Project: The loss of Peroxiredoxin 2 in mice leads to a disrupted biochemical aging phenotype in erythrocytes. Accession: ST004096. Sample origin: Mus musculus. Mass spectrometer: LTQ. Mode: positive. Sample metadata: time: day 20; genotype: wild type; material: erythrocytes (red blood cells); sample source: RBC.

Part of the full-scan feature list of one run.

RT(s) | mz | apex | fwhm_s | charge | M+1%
157 | 385.7 | 1.9e5 | 2 | 1 | 17
157 | 457.1 | 1.3e5 | 3 | 1 | 35
158 | 185.1 | 1.0e7 | 2 | 1 | 10
158 | 368.8 | 2.3e6 | 2 | 1 | 16
158 | 201.9 | 2.0e6 | 2 | 1 | 14
158 | 207.1 | 5.0e5 | 2 | 1 | 11
158 | 367.9 | 3.2e5 | 2 | - | -
158 | 390.2 | 1.2e5 | 2 | - | -
158 | 384.9 | 1.1e5 | 3 | - | -
158 | 622.9 | 7.9e4 | 2 | 1 | 34
158 | 367.2 | 5.6e4 | 3 | - | -
161 | 344.1 | 8.1e4 | 2 | 1 | 22
162 | 358.2 | 7.9e4 | 2 | 1 | 24
165 | 200.1 | 4.5e7 | 2 | 1 | 10
165 | 202.0 | 1.4e7 | 2 | 1 | 11
165 | 398.7 | 7.9e5 | 2 | 1 | 31
165 | 400.7 | 6.0e5 | 2 | 1 | 30
165 | 398.1 | 2.2e5 | 3 | - | -
165 | 593.7 | 1.2e5 | 1 | 1 | 38
168 | 430.2 | 5.7e4 | 2 | 1 | 27
171 | 388.2 | 7.1e4 | 2 | 1 | 20
172 | 402.1 | 8.7e4 | 2 | 1 | 22
172 | 166.0 | 8.1e4 | 26 | - | -
177 | 244.0 | 1.0e7 | 2 | 1 | 12
177 | 246.0 | 1.0e7 | 2 | 1 | 9
177 | 488.6 | 1.8e5 | 2 | 1 | 40
177 | 490.6 | 1.2e5 | 2 | - | -
177 | 124.1 | 8.3e4 | 26 | - | -
177 | 488.0 | 5.7e4 | 2 | - | -
179 | 214.1 | 6.7e4 | 2 | - | -
179 | 197.1 | 1.7e5 | 2 | - | -
179 | 432.2 | 8.1e4 | 2 | 1 | 22
180 | 195.9 | 2.0e5 | 7 | - | -
180 | 195.1 | 7.1e4 | 46 | - | -
180 | 446.2 | 7.2e4 | 2 | 1 | 18
185 | 182.2 | 7.1e4 | 3 | - | -
186 | 299.1 | 7.9e5 | 2 | 1 | 16
186 | 561.1 | 1.2e5 | 3 | 1 | 30
187 | 476.3 | 7.3e4 | 2 | 1 | 21
190 | 275.9 | 1.0e5 | 3 | - | -
191 | 234.0 | 1.0e7 | 2 | 1 | 11
191 | 454.8 | 1.0e6 | 2 | 1 | 19
191 | 239.1 | 5.7e5 | 3 | 1 | 12
191 | 449.6 | 5.3e5 | 2 | 1 | 22
191 | 561.1 | 1.0e5 | 2 | 1 | 19
191 | 448.7 | 9.4e4 | 3 | - | -
191 | 217.1 | 3.7e6 | 2 | 1 | 10
194 | 520.2 | 5.7e4 | 2 | 1 | 34
194 | 123.1 | 7.9e4 | 80 | - | -
195 | 442.0 | 1.7e5 | 2 | 1 | 35
195 | 324.3 | 5.7e4 | 48 | - | -
196 | 327.1 | 3.0e5 | 2 | 1 | 20
199 | 124.1 | 7.6e4 | 21 | - | -
201 | 149.0 | 6.5e4 | 47 | - | -
204 | 151.1 | 2.3e6 | 2 | 1 | 17
204 | 173.0 | 1.2e5 | 10 | - | -
205 | 150.2 | 2.3e5 | 2 | - | -
213 | 446.9 | 9.4e4 | 3 | - | -
213 | 199.0 | 4.2e6 | 2 | 1 | 16
213 | 182.2 | 1.8e6 | 2 | 1 | 14
213 | 204.1 | 4.9e5 | 2 | 1 | 18
213 | 376.7 | 1.4e5 | 2 | - | -
213 | 580.0 | 1.1e5 | 2 | 1 | 42
213 | 383.9 | 8.5e4 | 2 | 1 | 34
213 | 594.9 | 6.0e4 | 2 | - | -
214 | 197.9 | 1.6e7 | 2 | - | -
214 | 181.1 | 6.3e6 | 2 | - | -
214 | 203.1 | 1.8e6 | 2 | - | -
214 | 180.2 | 8.7e5 | 2 | - | -
214 | 135.2 | 6.9e5 | 3 | - | -
214 | 377.7 | 2.6e5 | 2 | 1 | 32
214 | 360.7 | 1.7e5 | 1 | 1 | 33
214 | 136.2 | 1.5e5 | 4 | - | -
214 | 382.8 | 1.4e5 | 2 | - | -
214 | 423.1 | 8.4e4 | 2 | - | -
214 | 240.0 | 7.7e4 | 3 | - | -
214 | 448.1 | 6.5e4 | 2 | - | -
214 | 202.1 | 2.0e5 | 2 | - | -
214 | 445.9 | 1.2e5 | 3 | - | -
214 | 179.2 | 8.9e4 | 2 | - | -
214 | 579.0 | 8.5e4 | 2 | - | -
214 | 445.0 | 8.2e4 | 2 | - | -
214 | 417.2 | 7.8e4 | 3 | - | -
214 | 415.1 | 6.3e4 | 2 | - | -
214 | 464.0 | 6.5e4 | 4 | 1 | 27
214 | 134.2 | 6.1e4 | 4 | - | -
217 | 322.1 | 7.8e4 | 2 | 1 | 30
217 | 124.1 | 7.4e4 | 74 | - | -
218 | 173.1 | 1.3e5 | 5 | - | -
218 | 190.0 | 8.9e4 | 3 | - | -
219 | 463.9 | 7.8e4 | 2 | 1 | 23
226 | 315.9 | 1.3e5 | 2 | 1 | 18
227 | 150.1 | 2.5e5 | 3 | - | -
227 | 167.0 | 5.9e4 | 96 | - | -
228 | 101.2 | 5.8e4 | 2 | - | -
228 | 149.0 | 7.2e4 | 81 | - | -
229 | 254.0 | 1.2e5 | 2 | 1 | 26
235 | 361.2 | 1.3e5 | 2 | 1 | 17
235 | 206.1 | 9.3e4 | 2 | - | -
236 | 288.2 | 2.6e5 | 2 | 1 | 18
237 | 394.4 | 6.0e4 | 16 | - | -
237 | 186.1 | 7.5e4 | 38 | - | -
238 | 190.1 | 6.4e4 | 4 | - | -
238 | 221.9 | 5.9e4 | 2 | - | -
238 | 471.0 | 5.6e4 | 3 | 1 | 25
248 | 394.5 | 6.2e4 | 7 | - | -
250 | 342.1 | 1.7e5 | 2 | 1 | 20
251 | 212.0 | 1.4e6 | 2 | - | -
251 | 213.0 | 4.1e5 | 2 | 1 | 15
251 | 211.4 | 3.6e5 | 2 | - | -
251 | 195.1 | 3.4e5 | 2 | - | -
251 | 195.9 | 1.7e5 | 38 | - | -
251 | 217.1 | 1.3e5 | 3 | - | -
251 | 254.0 | 8.8e4 | 2 | - | -
251 | 194.3 | 6.6e4 | 3 | - | -
252 | 278.2 | 1.2e7 | 2 | 1 | 21
252 | 591.0 | 9.0e4 | 2 | - | -
252 | 592.0 | 6.9e4 | 2 | - | -
254 | 450.2 | 6.6e5 | 2 | 1 | 22
254 | 455.2 | 4.9e5 | 2 | 1 | 22
267 | 426.2 | 6.4e4 | 3 | 1 | 33
271 | 470.1 | 1.7e6 | 2 | 1 | 26
271 | 475.2 | 5.3e5 | 2 | 1 | 26
272 | 453.2 | 9.9e4 | 2 | 1 | 28
274 | 226.0 | 1.1e6 | 2 | - | -
274 | 227.0 | 3.0e5 | 2 | 1 | 17
274 | 209.1 | 1.7e5 | 2 | - | -
274 | 231.1 | 1.1e5 | 2 | - | -
274 | 268.0 | 8.0e4 | 2 | - | -
274 | 210.1 | 6.6e4 | 3 | - | -
275 | 490.0 | 6.5e5 | 2 | 1 | 28
275 | 495.1 | 1.2e5 | 2 | 1 | 28
275 | 316.2 | 9.3e4 | 2 | 1 | 22
275 | 225.3 | 9.0e4 | 3 | - | -
276 | 390.0 | 8.7e4 | 1 | - | -
276 | 389.0 | 6.0e4 | 2 | - | -
276 | 514.1 | 9.8e4 | 2 | 1 | 32
277 | 394.4 | 5.8e4 | 15 | - | -
277 | 331.0 | 2.5e5 | 2 | - | -
277 | 332.0 | 1.1e5 | 2 | 1 | 36
277 | 314.1 | 7.6e4 | 2 | - | -
277 | 336.2 | 6.5e4 | 3 | - | -
277 | 330.1 | 6.1e4 | 3 | - | -
277 | 426.2 | 6.1e4 | 2 | 1 | 30
278 | 329.9 | 7.0e4 | 4 | - | -
278 | 268.2 | 6.5e4 | 3 | - | -
281 | 223.0 | 3.5e5 | 2 | 1 | 16
282 | 558.9 | 7.0e4 | 2 | 1 | 33
283 | 705.1 | 8.0e4 | 3 | - | -
283 | 567.8 | 7.8e4 | 2 | - | -
283 | 568.8 | 6.4e4 | 2 | - | -
283 | 576.6 | 1.1e5 | 2 | - | -
283 | 716.1 | 7.9e4 | 2 | 1 | 42
283 | 577.5 | 7.3e4 | 2 | 1 | 59
283 | 585.4 | 1.3e5 | 2 | - | -
283 | 586.3 | 8.7e4 | 2 | 1 | 48
283 | 440.2 | 7.8e4 | 3 | 1 | 34
284 | 595.2 | 1.4e5 | 2 | 1 | 46
284 | 738.0 | 6.9e4 | 2 | - | -
284 | 603.0 | 2.2e5 | 2 | 1 | 60
284 | 593.9 | 1.4e5 | 3 | - | -
284 | 599.6 | 6.6e4 | 2 | - | -
285 | 484.2 | 1.1e5 | 2 | 1 | 25
285 | 760.1 | 9.7e4 | 2 | - | -
285 | 749.2 | 8.5e4 | 2 | 1 | 61
285 | 611.8 | 2.6e5 | 2 | 1 | 54
285 | 621.6 | 2.2e5 | 2 | - | -
285 | 608.4 | 8.4e4 | 2 | 1 | 29
285 | 617.0 | 6.5e4 | 2 | - | -
286 | 620.6 | 3.4e5 | 2 | - | -
286 | 771.2 | 1.0e5 | 2 | - | -
286 | 629.4 | 2.9e5 | 2 | - | -
286 | 630.3 | 2.1e5 | 2 | - | -
286 | 782.2 | 1.1e5 | 2 | 1 | 50
286 | 528.2 | 1.0e5 | 2 | 1 | 36
286 | 625.9 | 6.3e4 | 1 | - | -
286 | 638.2 | 3.8e5 | 2 | 1 | 46
286 | 647.0 | 3.8e5 | 2 | 1 | 49
286 | 640.3 | 1.4e5 | 2 | - | -
286 | 643.6 | 1.1e5 | 2 | 1 | 32
286 | 634.8 | 1.1e5 | 2 | - | -
286 | 804.2 | 1.0e5 | 2 | 1 | 82
286 | 534.9 | 9.0e4 | 3 | - | -
286 | 535.8 | 6.1e4 | 3 | - | -
286 | 543.9 | 6.0e4 | 2 | 1 | 38
287 | 649.1 | 1.6e5 | 2 | 1 | 21
287 | 542.3 | 1.2e5 | 2 | - | -
287 | 652.4 | 1.2e5 | 2 | 1 | 54
287 | 171.2 | 9.7e4 | 3 | - | -
287 | 543.1 | 9.7e4 | 2 | - | -
287 | 188.1 | 8.1e4 | 2 | - | -
287 | 636.5 | 6.7e4 | 2 | - | -
287 | 664.6 | 4.2e5 | 2 | 1 | 60
287 | 655.9 | 3.8e5 | 2 | 1 | 64
287 | 556.9 | 2.4e5 | 2 | - | -
287 | 550.4 | 1.8e5 | 2 | 1 | 41
287 | 549.5 | 1.4e5 | 2 | - | -
287 | 826.1 | 1.1e5 | 2 | 1 | 83
287 | 651.0 | 9.5e4 | 2 | - | -
287 | 816.5 | 9.3e4 | 2 | 1 | 66
